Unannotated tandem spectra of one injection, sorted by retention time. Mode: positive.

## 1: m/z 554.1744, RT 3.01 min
    371.1009;100
    355.0702;80
    223.0632;28
    554.1719;28
    281.0501;27
    266.9989;25
    207.0315;14
    537.1486;9
    297.0821;6
    519.1356;5
    341.0168;4
    445.1213;3
    73.0480;3
    429.0871;2

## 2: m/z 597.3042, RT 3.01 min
    597.3109;100
    562.4893;68
    537.2700;42
    579.5039;40
    579.4787;37
    59.0634;34
    455.1256;30
    544.4734;17
    317.2703;17
    281.2462;16
    562.1357;15
    561.4791;12
    580.5243;12
    579.5308;11
    419.3534;10
    537.3086;8
    403.2175;7
    595.5296;6
    263.2382;6
    580.3271;6
    537.3337;6
    537.3617;5

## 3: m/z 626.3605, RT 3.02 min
    626.3588;100
    433.3679;40
    88.1124;24
    167.0692;9
    609.3983;7
    609.4606;5
    566.3720;3
    370.3645;3
    295.1143;2
    506.3126;2
    341.0036;2
    277.2036;2
    609.4171;2
    609.3781;1

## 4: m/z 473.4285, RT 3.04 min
    473.4289;100
    88.1126;56
    413.2775;19
    59.0637;8

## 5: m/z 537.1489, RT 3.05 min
    355.0696;100
    371.1031;89
    281.0529;53
    266.9995;53
    223.0633;28
    537.1540;23
    265.0105;14
    207.0389;13
    135.0575;5
    519.1360;5
    207.0242;5
    147.0694;5
    341.0179;4
    73.0466;3

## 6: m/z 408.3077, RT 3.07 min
    149.0249;100
    391.2843;85
    408.3058;54
    250.1782;42
    266.1754;27
    221.1757;19
    167.0349;13
    406.2936;11
    206.1589;10
    279.1554;9
    178.1218;8
    195.1260;7
    81.0219;6
    94.0254;5
    362.2968;5
    250.2122;5
    192.1397;4
    187.1659;4
    362.3113;4
    71.0856;2

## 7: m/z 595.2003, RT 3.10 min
    560.4729;100
    578.4995;25
    578.4766;22
    578.5367;17
    406.4005;12
    542.4952;11
    59.0637;11
    392.3598;9
    595.2026;9
    577.5003;9
    542.4608;8
    297.2613;8
    436.3493;7
    391.3618;7
    59.0740;6
    414.9353;5
    559.4724;3
    534.9459;3
    454.3628;3

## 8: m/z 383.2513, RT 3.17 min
    323.2256;100
    383.2529;42

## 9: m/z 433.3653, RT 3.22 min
    433.3680;100
    373.2879;22
    415.3602;6
    373.2728;3

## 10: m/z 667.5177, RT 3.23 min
    667.5194;100
    309.2108;24
    323.2250;22
    607.4991;15
    383.2490;6
    365.2340;1
    665.3843;1

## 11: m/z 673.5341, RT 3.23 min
    329.2433;100
    673.5379;57
    367.2842;17
    613.5070;13
    389.2648;5
    613.4108;4

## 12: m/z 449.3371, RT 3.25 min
    367.2795;100
    449.3383;70
    389.2499;49
    389.2679;29
    59.0637;18
    393.0676;16
    367.3116;13
    104.9935;9
    83.0498;8
    417.1522;6
    243.0200;6
    117.0043;5
    356.0614;4
    329.2373;4
    117.0140;3
    315.2209;3
    315.2385;3
    243.0387;2

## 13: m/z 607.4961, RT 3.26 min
    323.2234;100
    607.4962;94
    431.3910;16
    165.0926;6
    431.3720;6

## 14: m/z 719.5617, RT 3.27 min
    719.5563;100
    413.2457;4
    329.2360;4
    184.0623;3
    413.2643;3
    659.3305;3
    659.5715;2
    434.2572;2

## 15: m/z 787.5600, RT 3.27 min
    443.2705;100
    667.5186;90
    787.5677;88
    727.5386;31
    184.0750;27
    727.4519;18
    443.3560;17
    503.2025;17
    705.4605;13
    727.4214;9
    309.2181;6
    443.3168;5

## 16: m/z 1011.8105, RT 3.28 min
    667.5167;100
    727.4773;42
    727.5362;31
    951.6786;26
    951.7386;24
    1008.5171;16
    929.7296;8

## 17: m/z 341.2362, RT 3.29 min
    323.2269;100
    152.0663;17
    167.0908;14
    281.2475;12
    324.9761;10
    240.1415;8
    165.0954;7
    123.1141;6
    166.0898;5
    160.9891;5
    229.0411;4
    88.1100;4
    151.0585;3
    59.0741;2
    228.0863;2

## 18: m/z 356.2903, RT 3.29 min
    356.2861;100
    253.1385;34
    339.3262;17
    195.1018;3
    81.0693;2

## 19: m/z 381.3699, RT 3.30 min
    323.2257;100
    260.9533;29
    364.3001;17
    97.1020;13
    381.3736;13
    195.1718;12
    86.1156;12
    321.3213;8

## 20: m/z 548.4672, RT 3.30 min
    548.4673;100
    531.4351;75
    531.2736;61
    279.2354;54
    251.2022;32
    488.2466;30
    313.2316;20
    119.0818;13
    251.2248;10
    263.1222;10
    273.1709;7
    133.0672;7
    195.1422;6
    135.1210;6
    513.3530;6
    513.4299;6
    397.1883;5
    201.1086;5
    235.1445;4
    495.4077;4
    109.1027;4
    187.1469;4

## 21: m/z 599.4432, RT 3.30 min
    220.1777;100
    219.1746;90
    221.1792;43
    582.3799;15
    526.3234;3
    203.1428;3
    204.1467;3

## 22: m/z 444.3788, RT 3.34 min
    444.3784;100
    324.2306;65
    59.0627;32
    323.2271;31
    427.3065;16
    185.1141;11
    384.2584;10
    363.3443;6
    381.3796;6
    427.3915;6
    315.1909;4
    427.3627;4
    310.2176;4
    343.2242;4
    309.2124;4
    315.1755;3
    427.2700;3
    233.1910;2
    384.2486;2
    310.1811;2
    100.1158;2
    89.0593;2

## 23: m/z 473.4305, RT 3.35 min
    473.4298;100
    413.2716;75
    88.1139;72
    413.2185;6
    353.2352;6
    301.1389;5
    413.3104;3
    59.0699;3
    88.0787;3
    59.0620;3

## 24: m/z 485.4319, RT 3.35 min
    485.4317;100
    100.1128;50
    324.2322;31
    323.2290;23
    425.2245;23
    326.2859;12
    307.2375;12
    468.3504;7
    367.2613;6
    172.9793;5
    432.3906;5
    384.2436;5
    365.2098;5
    365.2321;5
    365.2584;5
    324.2145;4
    342.2418;3
    274.2731;3
    425.1689;2
    102.1340;2
    83.0878;2

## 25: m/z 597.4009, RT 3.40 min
    219.1730;100
    597.4027;65
    562.4918;16
    580.5016;6
    580.3786;5
    319.2205;4
    544.4764;4
    203.1413;2
    281.2467;2
    579.4415;2

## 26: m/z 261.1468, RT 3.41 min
    98.9763;100
    99.9778;21
    141.0032;19
    160.0351;18
    141.0416;16
    159.0309;13
    139.9970;10
    140.9653;10
    82.9977;8
    158.9939;8
    200.9700;7
    160.0007;6
    201.0170;4
    159.0164;4
    150.0718;4
    140.9879;4
    123.0492;3
    101.0067;3
    118.9375;2

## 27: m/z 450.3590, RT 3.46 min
    59.0631;100
    433.3661;67
    415.3576;64
    349.2425;59
    60.0672;23
    149.0258;18
    391.2890;9
    377.0920;9
    363.1922;9
    60.0820;9
    329.8859;8
    433.1555;6
    367.1719;6
    191.1229;4
    387.3734;3
    60.0884;2

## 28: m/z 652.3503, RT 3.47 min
    652.3515;100
    88.1125;23
    592.3663;3
    100.1097;1
    634.3521;1
    592.4660;1

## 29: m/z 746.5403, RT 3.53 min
    746.5385;100
    177.0915;17
    728.5170;10
    184.0742;4
    547.3101;3
    728.5698;2
    413.2653;2
    133.0863;2
    177.1139;1
    618.3246;1
    601.5870;1
    728.4852;1
    133.0633;1
    456.7356;1

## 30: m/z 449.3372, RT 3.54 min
    449.3409;100
    59.0630;66
    389.2513;2

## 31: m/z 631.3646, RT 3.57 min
    631.3717;100
    219.1736;63
    532.2839;20
    100.1137;9
    571.3973;9
    531.2748;5
    398.2108;5
    219.1952;4
    335.1721;4
    101.1141;3
    119.0826;3
    571.2605;2
    120.0885;2

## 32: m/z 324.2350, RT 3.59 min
    324.2341;100
    112.0752;21
    146.0639;15
    223.1009;7
    69.0720;5
    123.1152;3
    264.0043;3
    83.0882;2
    98.9790;2
    109.1017;1
    251.0450;1
    104.9942;1
    139.0146;1
    279.1011;1
    123.1248;1
    223.1402;1
    113.0609;1
    97.1026;1
    87.0459;1
    127.0849;1
    282.1453;1
    203.0280;1

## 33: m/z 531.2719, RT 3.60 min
    531.2743;100
    119.0850;40
    397.2019;15
    133.0641;12
    235.1494;5
    243.1023;4
    263.1309;3
    411.1837;3
    279.1188;2
    117.0692;2
    307.1236;2
    307.1061;2
    135.0809;1
    91.0551;1
    513.3531;1
    261.1105;1
    103.0505;1

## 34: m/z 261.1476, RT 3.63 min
    98.9761;100
    99.9790;29
    140.0002;23
    141.0033;18
    141.0383;18
    160.0012;16
    159.0397;14
    201.0627;14
    160.0389;13
    158.9950;10
    159.0303;9
    140.0372;6
    220.0924;6
    96.9610;5
    140.9591;5
    159.0099;5
    243.1048;5
    201.0009;4
    244.1523;4
    180.9787;4
    149.0786;4
    139.0002;4

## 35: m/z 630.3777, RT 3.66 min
    630.3790;100
    531.2701;43
    570.2233;27
    100.1159;13
    357.0837;8
    570.2491;6
    531.3000;6
    496.1802;6
    341.0153;5
    119.0851;4
    572.4065;4
    469.3562;3
    405.3246;3
    119.1004;3
    201.0337;3
    81.0482;2
    133.0630;2
    133.0842;2
    55.0519;1
    571.4276;1
    475.0178;1
    413.2712;1

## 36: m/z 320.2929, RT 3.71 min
    320.2919;100
    200.0561;31
    200.0681;13
    125.0957;6
    285.1221;3

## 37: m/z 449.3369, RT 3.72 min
    449.3416;100
    59.0626;79

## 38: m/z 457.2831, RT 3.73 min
    457.2833;100
    323.2260;71
    337.2458;45
    401.2226;25
    397.2802;22
    397.2996;14
    397.2531;10
    401.2441;5
    173.0451;4
    397.1836;3
    440.3301;3
    386.3487;2

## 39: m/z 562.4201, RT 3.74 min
    562.4219;100
    502.2351;4
    502.3173;4
    544.3795;3
    104.1057;3
    421.3675;3
    315.2950;2
    544.5162;2
    119.0864;2
    181.0294;2
    181.0406;1
    545.4866;1
    544.4421;1
    240.0915;1
    159.1210;1

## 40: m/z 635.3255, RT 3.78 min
    635.3258;100
    579.2651;19
    523.1971;14
    467.1416;7
    219.1726;5
    279.1148;3
    163.1115;3
    361.0898;3
    223.0477;2
    271.2046;2
    523.2328;1
    305.0369;1
    243.1595;1
    215.1423;1
    335.1711;1
    241.1897;1
    579.3100;1
    411.0686;1

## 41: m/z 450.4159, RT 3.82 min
    59.0629;100
    347.3175;36
    433.3808;28
    415.3566;20
    450.4192;15
    391.2858;15
    60.0829;13
    433.3431;9
    60.0655;8
    267.0014;7
    433.2655;6
    433.4113;6
    433.2062;6
    415.3332;6
    149.0259;6
    151.1012;5
    377.0951;4
    390.2594;4
    89.0597;3
    133.0838;3
    433.1669;2
    432.4014;2

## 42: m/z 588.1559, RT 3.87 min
    477.0517;100
    588.1593;55
    326.9670;43
    135.0622;42
    415.0378;29
    465.0543;26
    481.0804;26
    493.0841;18
    403.0339;16
    388.9857;11
    493.0680;6
    313.2430;5
    571.1398;4
    553.1245;4
    73.0472;4
    386.9952;4
    197.0769;3
    553.0789;3
    465.9430;3
    341.0144;3
    467.9331;3

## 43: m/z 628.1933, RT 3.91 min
    371.1015;100
    355.0701;96
    628.1951;62
    445.1198;30
    223.0628;28
    266.9986;23
    281.0508;23
    341.0173;21
    429.0887;17
    207.0323;8
    593.1584;8
    297.0820;8
    611.1671;5
    241.0740;3
    389.1118;2
    73.0478;2

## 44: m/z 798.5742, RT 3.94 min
    780.5522;100
    798.5643;71
    391.2845;70
    184.0731;20
    149.0233;16
    279.1602;6
    167.0328;4
    408.3149;2

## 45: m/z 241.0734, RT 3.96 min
    180.9801;100
    98.9748;49
    139.9984;31
    199.1178;13
    98.9831;11
    181.0068;6
    85.0442;4
    181.0286;3
    172.0984;3
    127.0865;3

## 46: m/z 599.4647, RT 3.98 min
    599.4642;100
    321.2393;15
    319.2202;7
    564.5106;5
    546.4952;3
    528.4851;3
    301.2078;2
    303.2266;2
    406.3739;2
    539.3677;1
    321.2730;1
    319.1830;1
    582.5175;1
    582.5015;1
    301.2220;1

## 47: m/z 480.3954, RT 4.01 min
    480.3963;100
    88.1140;90
    89.1167;23
    463.3900;6
    223.0643;2

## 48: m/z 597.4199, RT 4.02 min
    597.4208;100
    317.1738;16
    319.1922;11
    562.4879;11
    580.2493;5
    580.5043;5
    280.2281;3
    219.1846;3
    562.5094;2
    595.5204;1
    580.2816;1
    319.2158;1
    317.2079;1

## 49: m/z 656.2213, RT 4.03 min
    656.2240;100
    639.3133;33
    297.0865;13
    597.4025;5
    594.0609;5

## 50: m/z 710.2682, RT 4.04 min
    537.0231;100
    599.0430;59
    710.2693;41
    135.0622;36
    615.0703;21
    197.0773;18
    615.0503;14
    599.0067;10
    100.1150;7
    625.4129;6
    463.0011;5
    693.1360;5
    525.0138;4
    650.1994;3
    648.1136;3
    100.1282;2

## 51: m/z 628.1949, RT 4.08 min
    371.1007;100
    355.0696;93
    628.1959;75
    445.1170;33
    223.0635;27
    341.0192;24
    281.0529;22
    267.0005;22
    429.0876;19
    593.1572;16
    207.0331;8
    297.0839;8
    611.1754;7
    577.1347;3
    241.0737;3
    73.0485;2

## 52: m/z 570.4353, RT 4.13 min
    570.4360;100
    177.0910;50
    489.4688;15
    517.4636;13
    553.4792;12
    371.2062;9
    535.4736;7
    133.0627;6
    553.4358;2
    499.4563;2
    517.4904;2
    432.2054;2
    281.2375;1

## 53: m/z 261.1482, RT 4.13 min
    98.9766;100
    99.9776;55
    159.9965;33
    140.0058;31
    159.0312;29
    141.0374;19
    201.0276;18
    160.0473;16
    200.9746;14
    141.0015;14
    180.9809;13
    54.9891;10
    157.0581;8
    200.0612;5
    160.0366;4
    158.9947;4
    149.0966;4

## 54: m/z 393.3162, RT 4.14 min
    149.0236;100
    150.0267;93
    151.0288;55
    281.1677;14
    168.0365;11
    167.0352;10
    169.0393;9
    280.1626;5
    71.0873;5
    57.0725;4
    262.1545;4
    263.1611;4
    121.0277;3
    113.1354;3
    114.1392;3
    122.0341;3
    72.0894;2

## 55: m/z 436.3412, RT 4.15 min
    436.3422;100
    149.0229;74
    391.2838;66
    167.0357;14
    279.1655;13
    419.3206;11
    419.3778;5
    271.9844;4
    271.9973;4
    279.1525;4
    113.1310;4
    391.3332;4
    419.2940;3
    293.1728;2
    365.3388;2
    71.0861;2

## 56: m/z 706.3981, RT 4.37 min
    706.4001;100
    184.0725;39
    88.1128;30
    671.5338;23
    646.1742;21
    413.2668;17
    689.3892;10
    688.3260;10
    415.3030;9
    621.4199;8
    646.2722;6
    414.2990;6
    88.1240;5
    689.5671;5
    621.3879;5
    185.0719;4
    184.0953;4
    689.3286;3
    586.5026;2
    102.1252;2

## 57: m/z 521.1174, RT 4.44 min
    281.0497;100
    223.0626;73
    207.0331;49
    299.0617;13
    297.0795;11
    503.0988;5
    356.9609;3
    326.9665;3
    265.0224;3

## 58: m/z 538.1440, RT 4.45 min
    223.0632;100
    281.0501;96
    207.0317;56
    521.1176;33
    538.1441;31
    299.0614;15
    297.0822;10
    503.1128;9
    191.0006;5
    415.0314;3
    265.0172;2

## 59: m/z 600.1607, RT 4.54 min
    400.9862;100
    489.0574;90
    505.0788;41
    600.1696;27
    343.0727;25
    262.9826;21
    415.0491;13
    223.0616;12
    283.0399;11
    207.0319;10
    477.0461;9
    267.0023;9
    565.1353;9
    450.2635;9
    384.9746;5
    135.0645;5
    565.0662;5
    89.0704;5
    147.0653;5
    326.9565;5
    493.0894;5
    326.9634;5

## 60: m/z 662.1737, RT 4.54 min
    400.9846;100
    489.0561;97
    662.1716;25
    477.0533;21
    551.0196;10
    539.0558;10
    135.0621;9
    147.0645;7
    477.0004;6
    184.0716;5
    429.0848;4
    551.0778;4
    567.0735;4
    281.0549;4
    343.0636;4
    555.1000;4
    462.9494;4
    73.0511;3
    580.3401;2
    197.0795;2
    537.0257;2

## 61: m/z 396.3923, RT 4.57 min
    59.0626;100
    396.3943;45
    338.3421;18
    321.3049;4
    379.3581;3
    135.1136;2

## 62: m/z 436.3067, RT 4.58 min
    436.3106;100
    376.2902;64
    391.2845;20
    149.0243;20
    374.2785;8
    279.1537;5
    167.0352;4
    149.0464;3
    71.0887;3
    372.2459;3
    271.9764;2
    419.3131;2
    261.1490;2
    98.9756;2
    394.3005;2
    271.9407;1

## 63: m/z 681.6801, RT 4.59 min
    344.3522;100
    621.3124;29
    621.3949;7
    621.4661;7
    621.4308;3
    664.4568;2
    621.4210;2

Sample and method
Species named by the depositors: Homo sapiens
Study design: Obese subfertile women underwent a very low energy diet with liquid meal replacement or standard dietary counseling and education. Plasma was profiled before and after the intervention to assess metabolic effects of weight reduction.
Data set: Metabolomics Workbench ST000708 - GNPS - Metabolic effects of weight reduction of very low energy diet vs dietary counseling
